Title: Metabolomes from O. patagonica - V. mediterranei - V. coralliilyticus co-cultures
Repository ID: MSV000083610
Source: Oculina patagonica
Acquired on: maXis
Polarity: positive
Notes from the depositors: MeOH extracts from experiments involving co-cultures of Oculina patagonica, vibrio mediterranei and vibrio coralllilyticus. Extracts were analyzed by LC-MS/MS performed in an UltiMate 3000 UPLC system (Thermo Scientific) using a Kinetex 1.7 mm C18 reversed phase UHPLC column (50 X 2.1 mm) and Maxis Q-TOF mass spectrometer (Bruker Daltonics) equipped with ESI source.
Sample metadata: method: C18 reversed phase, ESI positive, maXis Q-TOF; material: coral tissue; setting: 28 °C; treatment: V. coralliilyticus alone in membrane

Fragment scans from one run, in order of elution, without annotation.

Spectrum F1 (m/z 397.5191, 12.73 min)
mz_array = [115.960, 133.969, 113.966, 355.959, 186.965, 285.951, 126.969, 271.939, 229.929, 327.990, 136.965, 291.936, 373.985, 277.964, 131.972, 308.980, 157.971, 337.989];
intensity_array = [100.0, 65.7, 40.1, 25.6, 23.1, 22.8, 21.4, 19.4, 18.5, 18.3, 17.5, 16.2, 15.2, 14.8, 14.7, 14.5, 14.2, 14.1];

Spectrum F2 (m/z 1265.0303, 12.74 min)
mz_array = [644.011, 622.026, 646.017, 1111.480, 852.430, 623.037, 645.006, 645.032, 1097.630, 403.154, 1091.220, 604.535, 389.859, 784.669, 580.718, 1130.516, 722.978, 567.729];
intensity_array = [100.0, 62.6, 29.8, 12.5, 12.3, 12.2, 11.9, 11.1, 10.3, 9.9, 9.9, 9.6, 9.4, 8.4, 8.2, 8.1, 8.0, 7.5];

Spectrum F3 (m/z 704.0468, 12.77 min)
mz_array = [644.016, 602.041, 645.020, 456.936, 540.004, 685.989, 435.074, 318.828, 543.804, 394.881, 348.893, 364.123, 438.785, 566.630, 455.959, 575.716, 455.778, 643.916];
intensity_array = [100.0, 22.9, 16.3, 10.6, 9.8, 9.5, 8.9, 8.7, 8.7, 8.5, 8.3, 7.9, 7.9, 7.9, 7.8, 7.5, 7.3, 7.3];

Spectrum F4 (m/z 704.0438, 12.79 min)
mz_array = [644.009, 645.005, 645.038, 230.925, 408.694, 283.269, 332.828, 570.852, 563.739, 495.046, 597.999, 495.141, 518.745, 547.721, 368.875, 421.257, 602.015, 317.792];
intensity_array = [100.0, 20.6, 17.1, 16.9, 15.5, 14.6, 13.2, 12.9, 11.4, 11.3, 11.3, 10.4, 10.2, 10.0, 9.9, 9.3, 9.2, 8.6];

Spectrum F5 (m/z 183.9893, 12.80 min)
mz_array = [97.969, 113.962, 116.969, 118.943, 131.970, 126.961, 97.989, 98.971, 171.904, 136.950, 114.958, 139.134, 160.973, 143.972, 159.968, 141.956];
intensity_array = [100.0, 24.4, 21.8, 18.0, 16.0, 14.3, 12.4, 11.5, 11.1, 9.1, 8.7, 7.6, 7.3, 5.4, 3.4, 2.8];

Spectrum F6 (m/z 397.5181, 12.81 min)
mz_array = [115.958, 113.964, 133.971, 286.973, 338.993, 337.977, 295.962, 115.990, 151.980, 265.960, 331.184, 297.975, 277.966, 298.960, 159.970, 241.989, 211.133, 307.969];
intensity_array = [100.0, 46.6, 42.0, 39.0, 33.2, 28.5, 23.9, 22.0, 20.5, 18.6, 18.0, 17.6, 16.3, 15.1, 14.7, 14.1, 13.9, 13.7];

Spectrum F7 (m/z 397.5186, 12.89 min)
mz_array = [115.958, 328.980, 133.976, 373.954, 113.964, 311.867, 170.968, 331.954, 331.217, 204.893, 315.813, 338.997, 326.985, 185.059, 231.057, 345.988, 277.969, 297.977];
intensity_array = [100.0, 41.6, 29.0, 22.1, 20.3, 18.7, 18.1, 16.1, 15.5, 15.4, 15.1, 13.4, 13.2, 12.9, 12.7, 12.6, 12.3, 12.3];

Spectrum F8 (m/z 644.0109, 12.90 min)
mz_array = [602.021, 538.011, 229.042, 269.995, 310.855, 254.926, 218.864, 582.027, 327.949, 407.761, 506.276, 326.969, 638.989, 436.855, 374.790, 455.970, 143.827, 541.025];
intensity_array = [100.0, 48.3, 42.4, 33.1, 32.7, 31.7, 29.6, 28.6, 28.3, 27.2, 24.8, 24.5, 23.1, 22.8, 21.4, 20.3, 19.7, 19.7];

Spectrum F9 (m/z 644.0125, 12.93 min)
mz_array = [644.010, 602.007, 258.923, 322.839, 582.035, 617.984, 599.982, 298.914, 479.991, 604.027, 448.776, 185.000, 314.948, 518.003, 525.052, 311.951, 563.684, 502.864];
intensity_array = [100.0, 40.2, 22.7, 21.3, 19.5, 18.4, 18.0, 15.6, 14.3, 14.3, 14.1, 13.9, 13.7, 13.5, 13.1, 12.9, 12.5, 12.3];

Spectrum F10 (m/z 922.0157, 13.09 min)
mz_array = [922.012, 317.885, 622.031, 298.121, 579.720, 582.840, 314.076, 623.028, 644.029, 750.566, 602.028, 840.957, 718.732, 837.389, 530.848, 621.986, 299.874, 357.903];
intensity_array = [100.0, 21.9, 19.9, 19.5, 18.7, 17.0, 16.8, 15.2, 15.0, 14.8, 14.6, 14.2, 13.8, 13.6, 12.4, 12.2, 10.8, 9.5];

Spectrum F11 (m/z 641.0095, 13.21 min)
mz_array = [602.027, 580.198, 582.095, 384.073, 306.993, 556.960, 558.018, 604.013, 478.694, 394.800, 519.014, 603.078, 580.132, 621.812, 516.847, 441.051, 623.982, 317.115];
intensity_array = [100.0, 48.1, 43.0, 42.1, 40.6, 35.1, 34.6, 31.8, 30.8, 29.9, 26.6, 26.2, 25.7, 25.7, 23.8, 17.8, 14.5, 12.2];

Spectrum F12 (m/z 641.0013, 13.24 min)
mz_array = [622.012, 602.041, 602.001, 506.841, 403.805, 603.034, 622.053, 563.732, 375.215, 518.009, 416.963, 538.140, 372.763, 611.966, 347.827];
intensity_array = [100.0, 89.4, 88.2, 76.5, 52.9, 48.8, 48.2, 40.6, 40.0, 36.5, 31.8, 27.1, 23.5, 23.5, 19.4];

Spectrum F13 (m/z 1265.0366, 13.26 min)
mz_array = [644.009, 644.999, 222.015, 1086.608, 1136.365, 646.000, 648.481, 378.703, 594.796, 644.802, 456.796, 535.706, 552.490, 624.049, 1013.362, 1023.781, 762.751, 981.379];
intensity_array = [100.0, 25.0, 20.9, 15.3, 12.5, 12.0, 12.0, 11.8, 10.9, 9.3, 9.0, 8.8, 8.4, 7.7, 7.7, 7.7, 7.6, 7.4];

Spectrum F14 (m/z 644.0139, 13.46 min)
mz_array = [644.008, 602.034, 518.029, 641.030, 617.988, 619.985, 619.955, 523.064, 425.758, 522.952, 540.004, 432.964, 604.040, 562.073, 538.961];
intensity_array = [100.0, 38.5, 16.6, 14.7, 12.9, 12.5, 11.4, 9.7, 9.0, 7.7, 7.7, 7.2, 6.9, 5.3, 4.5];

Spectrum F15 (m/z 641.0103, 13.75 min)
mz_array = [602.035, 228.992, 388.893, 517.987, 490.925, 297.997, 623.046, 575.198, 449.879, 570.407, 520.013, 566.078, 562.010, 568.985, 576.760];
intensity_array = [100.0, 34.4, 32.3, 29.6, 28.6, 28.2, 27.2, 26.9, 22.8, 18.7, 17.3, 17.3, 16.7, 15.6, 12.2];

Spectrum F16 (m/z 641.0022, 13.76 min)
mz_array = [602.026, 603.060, 637.957, 540.096, 601.089, 621.999, 369.269, 581.958, 640.995, 302.891, 455.985, 579.958, 460.854, 478.979, 602.135, 622.035, 488.895, 603.003];
intensity_array = [100.0, 20.8, 17.9, 15.6, 14.4, 14.3, 12.9, 11.7, 11.3, 10.1, 10.0, 9.8, 9.6, 9.6, 9.3, 8.8, 8.6, 8.6];

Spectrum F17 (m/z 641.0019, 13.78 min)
mz_array = [602.017, 641.001, 329.011, 603.030, 307.780, 601.970, 422.964, 601.839, 550.901, 456.983, 624.283, 604.049, 582.013, 496.779, 403.205, 637.966, 381.871, 277.878];
intensity_array = [100.0, 30.8, 25.0, 23.8, 21.3, 19.9, 19.2, 15.4, 14.5, 13.8, 13.8, 13.1, 12.4, 11.7, 11.0, 10.7, 10.5, 9.8];

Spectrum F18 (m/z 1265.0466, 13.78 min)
mz_array = [644.012, 643.948, 662.068, 1081.703, 644.083, 540.713, 572.761, 335.076, 1166.869, 589.670, 771.879, 739.857, 645.037, 997.584, 816.220];
intensity_array = [100.0, 23.8, 13.9, 12.1, 11.4, 10.0, 8.8, 8.7, 8.5, 8.3, 7.5, 6.1, 5.3, 5.3, 4.4];

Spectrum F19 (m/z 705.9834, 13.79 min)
mz_array = [644.017, 705.986, 685.992, 623.030, 602.034, 637.968, 509.932, 645.012, 601.967, 232.928, 644.081, 512.819, 685.928, 465.744, 661.003, 622.047, 513.935, 531.959];
intensity_array = [100.0, 55.0, 29.1, 22.8, 19.8, 18.8, 17.7, 17.7, 16.8, 16.2, 14.4, 13.8, 13.8, 11.4, 10.8, 10.3, 10.1, 10.1];

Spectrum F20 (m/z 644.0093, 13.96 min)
mz_array = [644.014, 602.039, 208.998, 602.003, 639.980, 520.023, 168.007, 379.088, 454.995, 540.000, 538.010, 540.998, 606.211, 321.210, 393.970, 457.985, 259.964, 602.245];
intensity_array = [100.0, 35.3, 16.9, 16.5, 16.4, 13.9, 12.0, 11.5, 11.1, 10.4, 9.5, 8.9, 8.8, 8.3, 7.7, 7.5, 7.3, 7.1];

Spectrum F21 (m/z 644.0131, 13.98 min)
mz_array = [644.004, 602.019, 351.964, 306.964, 368.954, 421.270, 445.821, 620.974, 539.015, 267.044, 518.000, 542.086, 335.890, 617.995, 603.002, 582.027, 452.813, 538.017];
intensity_array = [100.0, 46.7, 20.2, 17.8, 15.1, 13.8, 13.1, 12.7, 12.4, 12.2, 11.5, 11.1, 10.9, 10.2, 9.8, 9.5, 8.5, 8.4];

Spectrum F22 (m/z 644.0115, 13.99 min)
mz_array = [602.018, 644.017, 603.027, 385.308, 465.112, 311.906, 539.996, 638.964, 311.007, 637.991, 639.944, 209.949, 280.945, 639.997, 384.972, 619.970, 622.065, 468.921];
intensity_array = [100.0, 94.3, 32.8, 22.1, 17.3, 16.6, 14.1, 14.1, 13.7, 13.0, 12.6, 12.4, 12.2, 11.6, 11.2, 11.2, 11.2, 10.9];
